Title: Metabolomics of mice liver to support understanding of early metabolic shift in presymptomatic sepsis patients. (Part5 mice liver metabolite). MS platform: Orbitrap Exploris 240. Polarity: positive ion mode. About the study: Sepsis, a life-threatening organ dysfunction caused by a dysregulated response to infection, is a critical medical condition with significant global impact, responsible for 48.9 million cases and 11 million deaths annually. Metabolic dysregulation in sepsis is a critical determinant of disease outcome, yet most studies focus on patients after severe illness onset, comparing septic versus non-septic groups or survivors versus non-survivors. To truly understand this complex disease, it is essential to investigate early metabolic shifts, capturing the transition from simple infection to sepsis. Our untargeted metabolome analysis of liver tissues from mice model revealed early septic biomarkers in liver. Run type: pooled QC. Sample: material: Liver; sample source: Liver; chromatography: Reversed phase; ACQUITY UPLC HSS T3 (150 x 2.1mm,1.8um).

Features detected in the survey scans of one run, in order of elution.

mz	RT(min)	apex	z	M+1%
821.967	6.24	4.7e5	1	56
442.790	6.24	4.6e5	-	-
658.577	6.24	4.5e5	-	-
548.314	6.24	4.4e5	3	121
312.153	6.24	3.4e5	-	-
491.250	6.24	2.7e5	-	-
662.373	6.24	2.1e5	-	-
288.155	6.24	2.1e5	-	-
332.182	6.24	1.8e5	-	-
310.137	6.24	1.7e5	-	-
261.127	6.26	1.2e6	-	-
372.187	6.26	1.1e6	-	-
822.217	6.26	7.8e5	2	70
239.137	6.26	4.6e5	-	-
715.365	6.26	4.3e5	2	83
332.218	6.26	3.8e5	-	-
343.198	6.26	3.3e5	-	-
314.207	6.26	3.2e5	-	-
185.128	6.26	2.8e5	-	-
349.550	6.26	1.5e5	-	-
419.740	6.26	1.2e5	-	-
354.706	6.27	8.6e5	2	41
516.727	6.27	7.3e5	2	60
508.272	6.27	7.0e5	3	98
581.337	6.27	5.7e5	-	-
274.176	6.27	5.3e5	-	-
296.158	6.27	4.8e5	-	-
485.640	6.27	4.2e5	3	88
419.244	6.27	4.0e5	-	-
637.356	6.27	3.7e5	-	-
297.144	6.27	3.1e5	-	-
530.294	6.27	2.7e5	-	-
761.904	6.27	2.5e5	-	-
409.172	6.27	2.3e5	-	-
397.742	6.27	1.4e5	-	-
281.113	6.28	1.3e6	-	-
147.076	6.28	6.5e5	-	-
320.128	6.28	5.7e5	-	-
209.138	6.28	3.6e5	-	-
432.733	6.28	1.5e5	-	-
326.169	6.29	1.3e6	-	-
362.218	6.29	8.0e5	-	-
581.988	6.29	5.8e5	3	92
215.139	6.29	5.6e5	-	-
329.218	6.29	5.4e5	-	-
446.743	6.29	3.1e5	2	43
689.025	6.29	2.7e5	3	85
536.810	6.29	2.2e5	-	-
187.144	6.29	2.1e5	-	-
557.302	6.29	1.2e5	-	-
625.003	6.30	1.1e6	3	90
606.323	6.30	9.9e5	2	63
575.491	6.30	9.7e5	-	-
648.682	6.30	9.3e5	3	106
275.160	6.30	8.5e5	-	-
527.355	6.30	8.1e5	-	-
701.573	6.30	7.0e5	-	-
701.372	6.30	6.9e5	-	-
694.985	6.30	6.3e5	-	-
576.160	6.30	6.1e5	-	-
695.185	6.30	5.4e5	-	-
701.773	6.30	4.9e5	-	-
695.386	6.30	4.3e5	-	-
707.715	6.30	4.1e5	3	102
701.172	6.30	4.1e5	1	37
694.785	6.30	3.4e5	-	-
500.585	6.30	2.8e5	3	110
701.973	6.30	2.4e5	-	-
482.774	6.30	2.2e5	-	-
371.193	6.30	1.9e5	-	-
750.374	6.30	1.7e5	-	-
122.096	6.30	1.6e5	-	-
667.104	6.30	1.3e5	-	-
539.302	6.31	1.3e6	3	85
481.941	6.31	1.3e6	3	99
534.262	6.31	1.2e6	2	63
324.190	6.31	1.1e6	-	-
441.788	6.31	1.0e6	2	53
722.407	6.31	7.1e5	2	94
554.313	6.31	6.1e5	3	63
358.207	6.31	5.8e5	-	-
486.309	6.31	4.7e5	3	72
808.450	6.31	4.7e5	2	86
566.336	6.31	3.9e5	-	-
293.150	6.31	3.5e5	-	-
227.175	6.31	3.3e5	-	-
475.252	6.31	2.8e5	-	-
294.861	6.31	2.7e5	-	-
497.234	6.31	2.5e5	-	-
630.344	6.31	2.2e5	-	-
330.212	6.31	2.0e5	-	-
654.355	6.31	1.2e5	-	-
500.356	6.32	1.3e6	-	-
308.161	6.32	1.3e6	-	-
72.081	6.32	9.6e5	-	-
213.160	6.32	9.0e5	-	-
546.966	6.32	7.2e5	3	76
704.996	6.32	6.2e5	-	-
673.039	6.32	5.5e5	-	-
289.116	6.32	5.5e5	-	-
